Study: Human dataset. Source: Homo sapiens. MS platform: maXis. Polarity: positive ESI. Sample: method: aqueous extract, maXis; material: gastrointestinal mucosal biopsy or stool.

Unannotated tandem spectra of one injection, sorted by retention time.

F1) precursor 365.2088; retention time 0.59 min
Tall [> 50 %] | 129.101,147.113,157.097,185.164,262.138
Medium [10–50 %] | 130.086,141.101,169.098,185.092,186.163,226.118,263.146,284.123,333.176

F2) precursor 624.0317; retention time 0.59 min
Tall [> 50 %] | 622.029
Medium [10–50 %] | 540.005
Short [≤ 10 %] | 393.969,455.986,475.992,477.988,558.014,624.032

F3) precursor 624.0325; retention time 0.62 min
Tall [> 50 %] | 622.029
Medium [10–50 %] | 540.004
Short [≤ 10 %] | 393.969,455.986,475.992,477.987,558.014

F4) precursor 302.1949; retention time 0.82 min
Tall [> 50 %] | 185.081,186.089,221.058
Medium [10–50 %] | 107.060,108.068,158.072,187.090,204.030,219.040,220.050,222.063,223.055
Short [≤ 10 %] | 141.046,206.029

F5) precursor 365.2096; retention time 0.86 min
Tall [> 50 %] | 130.084,147.112,157.096,185.091,185.164,262.138,284.123
Medium [10–50 %] | 129.102,141.101,167.079,169.095,238.117,245.110,333.174

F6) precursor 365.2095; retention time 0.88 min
Tall [> 50 %] | 141.102,147.112,157.096,185.163,262.138,284.123,333.175
Medium [10–50 %] | 129.101,130.086,169.095,185.091,226.117,244.126,256.128

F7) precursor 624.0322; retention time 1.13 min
Tall [> 50 %] | 622.029
Medium [10–50 %] | 540.004
Short [≤ 10 %] | 331.952,393.969,455.985,475.991,477.988,558.014,624.032

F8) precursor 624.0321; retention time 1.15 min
Tall [> 50 %] | 622.028
Medium [10–50 %] | 540.004
Short [≤ 10 %] | 393.969,455.985,475.991,477.988,558.014,624.032

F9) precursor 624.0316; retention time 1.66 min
Tall [> 50 %] | 622.029
Medium [10–50 %] | 540.004
Short [≤ 10 %] | 393.969,455.987,475.992,477.988,558.015

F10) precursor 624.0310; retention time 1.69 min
Tall [> 50 %] | 622.029
Medium [10–50 %] | 540.005
Short [≤ 10 %] | 393.969,455.985,475.992,477.988,558.015

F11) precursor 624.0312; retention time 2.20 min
Tall [> 50 %] | 622.029
Medium [10–50 %] | 540.004
Short [≤ 10 %] | 393.970,413.975,455.986,475.991,477.987,558.016,624.031

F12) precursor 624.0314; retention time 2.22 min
Tall [> 50 %] | 622.029
Medium [10–50 %] | 540.004
Short [≤ 10 %] | 393.969,455.985,475.992,477.988,558.014,624.032

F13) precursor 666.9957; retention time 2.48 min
Tall [> 50 %] | 622.029
Medium [10–50 %] | 540.006,623.032
Short [≤ 10 %] | 66.054,102.099,214.122,447.301,455.995,477.982,558.012,575.043,602.026,603.036,624.021

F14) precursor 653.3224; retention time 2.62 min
Tall [> 50 %] | 653.325
Medium [10–50 %] | 120.079,129.103,136.068,152.055,175.117,259.142,360.154,461.216,463.226,529.750,560.606,609.299,635.307

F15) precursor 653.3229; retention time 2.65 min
Tall [> 50 %] | 653.323
Medium [10–50 %] | 120.079,158.093,175.116,259.103,259.136,276.167,277.107,378.172,635.309
Short [≤ 10 %] | 241.134,260.108,338.137,361.198

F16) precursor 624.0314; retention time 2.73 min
Tall [> 50 %] | 622.029
Medium [10–50 %] | 540.005
Short [≤ 10 %] | 393.969,455.986,475.992,477.988,558.016,624.032

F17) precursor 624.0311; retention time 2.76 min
Tall [> 50 %] | 622.029
Medium [10–50 %] | 540.004
Short [≤ 10 %] | 393.969,415.970,455.986,475.992,477.987,558.015,624.030

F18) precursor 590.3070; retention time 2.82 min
Tall [> 50 %] | 110.071,129.102,147.109
Medium [10–50 %] | 102.058,120.079,141.102,195.111,202.117,203.103,211.145,231.099,243.137,387.191,425.211

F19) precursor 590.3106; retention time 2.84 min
Tall [> 50 %] | 129.103
Medium [10–50 %] | 110.071,136.064,140.068,155.081,183.151,195.084,215.140,226.112,240.132,241.081,258.105,313.185,480.239

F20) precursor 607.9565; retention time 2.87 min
Tall [> 50 %] | 129.101,173.127,189.089,217.084,240.135,362.196
Medium [10–50 %] | 171.076,181.099,199.072,216.092,222.123,239.146,294.143,605.320

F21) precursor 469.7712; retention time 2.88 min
Tall [> 50 %] | 129.100,201.121
Medium [10–50 %] | 130.083,141.102,143.116,158.092,169.095,173.127,175.118,195.112,213.086,227.100,254.147,383.204

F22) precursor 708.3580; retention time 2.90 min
Tall [> 50 %] | 110.071,129.102
Medium [10–50 %] | 156.078,183.150,195.085,211.142,230.112,231.095,240.130,258.107,313.180,470.183,584.304,585.306

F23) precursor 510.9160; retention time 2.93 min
Tall [> 50 %] | 129.102,136.076,175.117,488.278
Medium [10–50 %] | 110.072,155.084,173.090,227.099,248.113,258.106,272.181,304.156,489.287,493.255

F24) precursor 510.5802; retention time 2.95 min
Tall [> 50 %] | 110.070,136.075,175.117
Medium [10–50 %] | 102.054,129.102,152.056,155.081,201.086,215.136,251.147,258.108,266.122,332.137,488.279

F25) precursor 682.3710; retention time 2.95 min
Tall [> 50 %] | 169.096,240.132,342.127
Medium [10–50 %] | 141.102,195.076,213.085,241.081,241.133,311.172,337.186,360.141,413.164,550.293,622.028

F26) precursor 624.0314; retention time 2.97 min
Tall [> 50 %] | 622.029
Medium [10–50 %] | 540.004
Short [≤ 10 %] | 331.952,393.969,455.986,475.993,477.988,558.014,624.031

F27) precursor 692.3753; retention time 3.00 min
Tall [> 50 %] | 169.097,195.112,213.086,240.135,342.128
Medium [10–50 %] | 110.071,129.100,130.050,141.104,241.083,408.220,413.165,540.005,602.014

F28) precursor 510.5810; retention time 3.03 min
Tall [> 50 %] | 110.070,136.075
Medium [10–50 %] | 102.055,129.102,173.092,175.118,201.086,209.101,266.123,269.122,304.160,365.189,417.242,488.278

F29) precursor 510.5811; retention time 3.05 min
Tall [> 50 %] | 110.070,136.075,175.118
Medium [10–50 %] | 102.053,158.092,201.086,266.122,287.131,304.160,337.160,337.197,417.241,436.225,488.279

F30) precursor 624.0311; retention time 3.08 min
Tall [> 50 %] | 622.029
Medium [10–50 %] | 540.004
Short [≤ 10 %] | 393.970,413.974,455.986,475.993,477.988,558.014,624.032
